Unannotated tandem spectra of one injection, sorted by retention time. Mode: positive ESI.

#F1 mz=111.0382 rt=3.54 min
{"data": [[99.0107, 100], [96.0062, 95], [97.0233, 53], [100.0130, 32], [100.1045, 12]]}

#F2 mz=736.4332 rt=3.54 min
{"data": [[736.4272, 100], [173.0801, 61], [261.1363, 52], [217.1052, 50], [177.1144, 44], [89.0537, 36], [403.1843, 33], [311.0580, 32], [634.9476, 32], [702.5339, 32], [313.0773, 31], [675.3600, 31], [137.0614, 30], [407.1739, 30], [235.0973, 29], [733.7614, 29], [695.0911, 29], [133.0866, 27], [244.7534, 27], [155.0717, 25], [316.9373, 25], [339.1681, 25]]}

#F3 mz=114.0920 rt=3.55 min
{"data": [[114.0900, 100], [96.0822, 60], [106.5890, 53], [110.5305, 40]]}

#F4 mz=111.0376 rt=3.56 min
{"data": [[87.0045, 100], [111.0410, 58]]}

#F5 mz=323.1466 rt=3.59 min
{"data": [[323.1484, 100], [300.1598, 19], [188.0132, 19], [201.0938, 19], [305.1434, 16], [125.0305, 16], [191.1061, 16], [149.1419, 16], [289.1990, 15], [174.1112, 15], [223.0865, 15], [307.2549, 14], [307.1922, 13], [183.1037, 13], [177.0192, 13], [123.0842, 12], [139.0726, 12], [255.0988, 7], [304.7365, 5]]}

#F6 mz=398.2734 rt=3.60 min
{"data": [[398.2737, 100], [103.0752, 33], [147.1013, 20], [129.0905, 16], [155.0649, 14], [133.0928, 13], [181.0889, 13], [95.0850, 12], [85.0683, 12], [119.1093, 12], [217.1522, 12], [117.0936, 12], [348.2450, 12], [127.0681, 11], [235.1671, 11], [104.0813, 11], [148.1045, 11], [217.1068, 11], [263.1224, 11], [197.1243, 10], [223.0863, 10], [323.1963, 10]]}

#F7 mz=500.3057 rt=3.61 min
{"data": [[201.1117, 100], [500.3010, 45], [89.0617, 38], [483.2748, 38], [245.1412, 35], [465.2609, 34], [289.1607, 31], [466.2672, 30], [203.1568, 28], [288.9148, 27], [202.1125, 25], [133.0966, 24], [393.2150, 23], [115.0781, 22], [257.0996, 22], [288.1449, 20], [112.0866, 19], [484.2879, 19], [167.0646, 19], [321.0092, 18], [413.2491, 18], [466.3253, 18]]}

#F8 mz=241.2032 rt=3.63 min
{"data": [[241.2008, 100], [139.9859, 14], [122.9385, 12], [119.0724, 10], [172.1413, 10], [222.1875, 9], [147.1117, 9], [123.1208, 9], [133.0851, 9], [141.0865, 8], [177.1274, 8], [233.0712, 7], [175.0171, 7], [106.9298, 4], [195.1142, 4], [135.1040, 2]]}

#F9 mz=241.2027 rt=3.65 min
{"data": [[241.1995, 100], [111.0074, 31], [223.1369, 30], [219.7673, 27], [144.0703, 22], [172.9954, 20]]}

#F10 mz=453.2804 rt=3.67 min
{"data": [[453.2849, 100], [451.2347, 55], [451.2848, 53], [140.0674, 45], [398.1978, 42], [434.2822, 41], [113.0949, 38], [184.0814, 36], [435.2854, 35], [206.9829, 33], [225.0325, 32], [298.1790, 32], [352.4162, 31], [203.0378, 30], [191.1004, 29], [395.1728, 29], [267.1736, 29], [265.0915, 28], [121.0240, 26], [215.7601, 26], [259.1598, 26], [399.0988, 26]]}

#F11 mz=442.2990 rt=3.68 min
{"data": [[442.2993, 100], [147.0978, 20], [129.0896, 18], [161.1137, 16], [217.1465, 14], [255.1590, 14], [305.1884, 13], [145.0959, 13], [103.0729, 13], [117.0952, 13], [365.1204, 12], [373.2064, 12], [425.2720, 12], [133.0840, 12], [281.0488, 12], [85.0647, 12], [217.1025, 12], [125.0127, 11], [356.1656, 11], [391.7816, 11], [361.2334, 11], [417.2477, 11]]}

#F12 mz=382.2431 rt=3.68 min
{"data": [[347.2020, 100], [215.1255, 63], [216.1341, 35], [365.2119, 31], [209.2314, 26], [221.9981, 25], [380.1885, 22], [215.1619, 22], [140.0613, 21], [239.0241, 21], [329.1780, 21], [240.9057, 20], [303.1812, 20], [330.2140, 20], [177.1196, 19], [117.0894, 18], [346.2226, 18], [121.0591, 18], [238.9596, 18], [217.7445, 18], [115.0761, 17], [359.0754, 17]]}

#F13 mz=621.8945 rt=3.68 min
{"data": [[613.3638, 100], [133.0866, 71], [177.1103, 64], [621.8907, 62], [89.0599, 44], [122.0651, 44], [276.1545, 44], [155.0898, 43], [230.1519, 42], [429.2321, 42], [612.8864, 40], [124.0764, 39], [339.7063, 39], [618.2769, 38], [102.0682, 38], [194.1271, 38], [146.0961, 37], [319.1813, 37], [586.9156, 36], [87.0416, 35], [613.8805, 34], [149.0593, 34]]}

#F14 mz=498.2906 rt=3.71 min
{"data": [[173.0811, 100], [261.1271, 77], [481.2862, 69], [217.1046, 66], [89.0637, 62], [463.2998, 62], [441.1534, 60], [269.1302, 59], [129.0569, 55], [285.1732, 55], [331.0781, 53], [496.2483, 53], [155.0723, 51], [481.2471, 51], [138.0663, 50], [243.0550, 50], [483.2839, 50], [170.1235, 48], [279.1392, 47], [264.1377, 46], [425.2407, 46], [422.2616, 45]]}

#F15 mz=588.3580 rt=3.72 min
{"data": [[201.1133, 100], [588.3580, 70], [571.3359, 36], [133.0850, 29], [245.1346, 27], [245.1611, 18], [553.3177, 17], [133.1150, 15], [356.1319, 14], [509.2913, 14], [139.0796, 14], [221.1326, 14], [417.2477, 14], [121.8390, 13], [527.9473, 13], [163.0803, 13], [185.0646, 13], [573.3033, 13], [238.1674, 12], [373.1212, 12], [289.1630, 12], [134.0893, 12]]}

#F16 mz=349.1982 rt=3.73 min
{"data": [[99.0748, 100], [233.1413, 95], [97.1059, 92], [171.1154, 87], [313.1703, 84], [206.8886, 81], [235.9544, 79], [227.0590, 77], [295.2206, 74], [293.2087, 73], [333.1720, 73], [349.2019, 73], [331.1793, 69], [240.1565, 66], [296.1709, 66], [217.1084, 63], [269.1041, 61], [287.1505, 44], [249.1801, 32], [202.1042, 29]]}

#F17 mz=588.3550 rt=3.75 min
{"data": [[201.1083, 100], [588.3542, 65], [353.0694, 61], [289.1885, 60], [129.0568, 57], [217.0789, 56], [123.0378, 52], [207.0790, 52], [105.1060, 50], [162.0561, 50], [565.1827, 49], [137.0566, 48], [168.0341, 48], [213.0876, 48], [487.1895, 48], [571.1771, 48], [571.3209, 47], [514.3956, 46], [507.0636, 44], [318.9040, 43], [277.0867, 42], [333.0919, 42]]}

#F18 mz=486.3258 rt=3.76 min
{"data": [[486.3289, 100], [438.2432, 30], [103.0749, 29], [133.0859, 28], [235.1762, 24], [285.1896, 23], [122.0782, 23], [155.0674, 22], [429.0983, 22], [173.0860, 19], [484.4028, 19], [310.1151, 18], [362.2464, 18], [483.2702, 18], [147.1025, 18], [446.8456, 18], [453.1967, 17], [331.1500, 17], [484.3109, 17], [87.0452, 17], [99.0925, 17], [218.1464, 17]]}

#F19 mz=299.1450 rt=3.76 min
{"data": [[299.1465, 100], [187.1363, 65], [125.1126, 64], [270.1386, 61], [179.1040, 58], [268.0710, 48], [281.0819, 46], [148.8990, 43], [245.0983, 42], [97.0608, 39], [232.9832, 38], [262.0898, 36], [281.1452, 36], [211.0265, 16], [133.0966, 13]]}

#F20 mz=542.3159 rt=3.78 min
{"data": [[542.3112, 100], [133.0867, 50], [311.1906, 46], [447.2026, 45], [115.0738, 44], [217.1085, 44], [257.0644, 44], [199.0941, 43], [383.1995, 43], [229.1665, 42], [525.2875, 41], [261.1389, 40], [498.3140, 39], [237.0669, 39], [155.0797, 37], [121.0414, 37], [185.0859, 37], [173.0754, 34], [497.0811, 34], [269.1298, 33], [311.0048, 33], [503.8052, 32]]}

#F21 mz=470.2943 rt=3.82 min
{"data": [[215.1273, 100], [470.2978, 50], [453.2682, 40], [435.2619, 33], [197.1133, 31], [216.1318, 31], [415.2521, 25], [175.0988, 17], [133.0898, 17], [304.1820, 17], [422.8130, 15], [447.0728, 15], [311.1208, 15], [307.1502, 14], [125.0944, 14], [253.0548, 14], [346.0930, 13], [409.0651, 13], [310.0977, 13], [468.3109, 13], [184.1192, 13], [283.1724, 13]]}

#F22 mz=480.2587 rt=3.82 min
{"data": [[133.0829, 100], [177.1090, 89], [283.1630, 62], [89.0592, 59], [388.2403, 54], [189.1320, 53], [319.0818, 50], [243.1448, 47], [251.1280, 46], [373.1679, 46], [134.0939, 46], [332.1531, 46], [158.0998, 43], [170.1104, 43], [284.1675, 42], [199.1132, 40], [415.2683, 40], [148.0755, 39], [165.0894, 38], [221.1399, 38], [271.1526, 38], [283.0453, 38]]}

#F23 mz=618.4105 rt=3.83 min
{"data": [[187.1280, 100], [601.3777, 59], [618.4055, 50], [394.2289, 40], [553.7617, 32], [501.0297, 29], [325.1328, 28], [133.0842, 27], [602.3627, 26], [203.0209, 25], [243.9390, 25], [502.1695, 25], [260.0919, 24], [355.1083, 22], [477.7971, 22], [503.1188, 22], [603.3849, 22], [188.1467, 22], [556.2391, 22], [328.1220, 21], [186.1343, 20], [317.2025, 20]]}

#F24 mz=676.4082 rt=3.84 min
{"data": [[676.4139, 100], [433.2265, 67], [182.0533, 55], [184.1057, 52], [147.0468, 51], [201.1158, 51], [200.7668, 50], [343.0928, 49], [215.1240, 48], [426.1265, 46], [443.6578, 46], [639.3931, 45], [286.1575, 44], [298.1722, 44], [333.1901, 41], [539.6731, 41], [442.9505, 41], [465.2786, 41], [283.1189, 40], [630.2321, 40], [657.3832, 40], [392.1712, 37]]}

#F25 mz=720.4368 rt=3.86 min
{"data": [[201.1090, 100], [720.4402, 71], [245.1323, 52], [602.3501, 33], [177.1086, 31], [181.0460, 31], [201.1585, 30], [225.0892, 27], [215.1267, 26], [315.1275, 26], [159.1238, 26], [265.1562, 26], [303.1670, 26], [717.3484, 26], [289.1689, 25], [509.2911, 24], [199.1251, 23], [232.9318, 23], [337.1644, 23], [527.2896, 23], [699.2543, 23], [227.1189, 23]]}

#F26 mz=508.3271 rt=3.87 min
{"data": [[133.0869, 100], [455.2408, 88], [502.9734, 63], [102.0696, 62], [140.0645, 59], [124.0742, 57], [504.2476, 56], [221.1372, 56], [227.1638, 56], [494.2490, 55], [274.1824, 53], [99.0174, 52], [459.2718, 52], [80.0509, 51], [223.8918, 47], [287.1773, 47], [393.2230, 47], [118.0961, 46], [418.1577, 46], [506.2711, 46], [177.1109, 44], [221.8766, 44]]}

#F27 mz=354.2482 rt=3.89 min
{"data": [[354.2485, 100], [103.0766, 61], [147.1011, 42], [155.0873, 32], [305.1536, 30], [352.2321, 29], [102.9810, 28], [336.1723, 28], [335.2180, 25], [217.1025, 24], [191.1307, 24], [336.7776, 24], [289.1921, 23], [297.1878, 23], [254.0519, 22], [299.2029, 22], [167.1083, 21], [186.1370, 21], [279.1761, 21], [337.2411, 21], [227.1189, 20], [317.1989, 20]]}

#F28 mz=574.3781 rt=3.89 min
{"data": [[574.3771, 100], [133.0852, 53], [103.0750, 47], [214.2065, 47], [531.2045, 46], [143.1056, 45], [359.1093, 45], [489.9846, 44], [280.1097, 39], [460.9747, 39], [169.0490, 38], [367.2164, 38], [173.1209, 37], [137.0567, 36], [546.2927, 36], [147.1024, 35], [366.0554, 35], [539.2344, 35], [381.2333, 34], [489.1972, 34], [273.9488, 33], [355.1496, 32]]}

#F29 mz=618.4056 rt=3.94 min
{"data": [[618.4003, 100], [147.0986, 41], [348.1379, 41], [616.4252, 41], [354.0793, 40], [133.0876, 36], [103.0774, 36], [226.1346, 34], [173.1264, 32], [273.1107, 32], [271.0940, 30], [405.1668, 29], [330.1240, 29], [581.0840, 29], [590.7851, 28], [615.2215, 28], [225.1252, 27], [457.9966, 27], [521.9265, 27], [333.1796, 27], [580.3318, 27], [600.3862, 27]]}

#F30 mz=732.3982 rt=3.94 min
{"data": [[732.4031, 100], [155.0667, 68], [173.0804, 63], [261.1334, 63], [217.1060, 51], [133.0882, 42], [246.0146, 36], [715.3532, 34], [389.1971, 33], [625.3813, 33], [179.0697, 31], [328.1188, 31], [697.3483, 30], [717.2801, 30], [716.3646, 28], [326.1556, 28], [218.1174, 27], [262.8922, 27], [283.1827, 27], [434.2238, 27], [181.1160, 26], [231.0638, 25]]}

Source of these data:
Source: Homo sapiens
Mass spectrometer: maXis
Clinical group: healthy
Material: skin swab, Face
Time: week 1.5
Method: C18 positive ESI, maXis Q-TOF
Treatment: no beauty products
Data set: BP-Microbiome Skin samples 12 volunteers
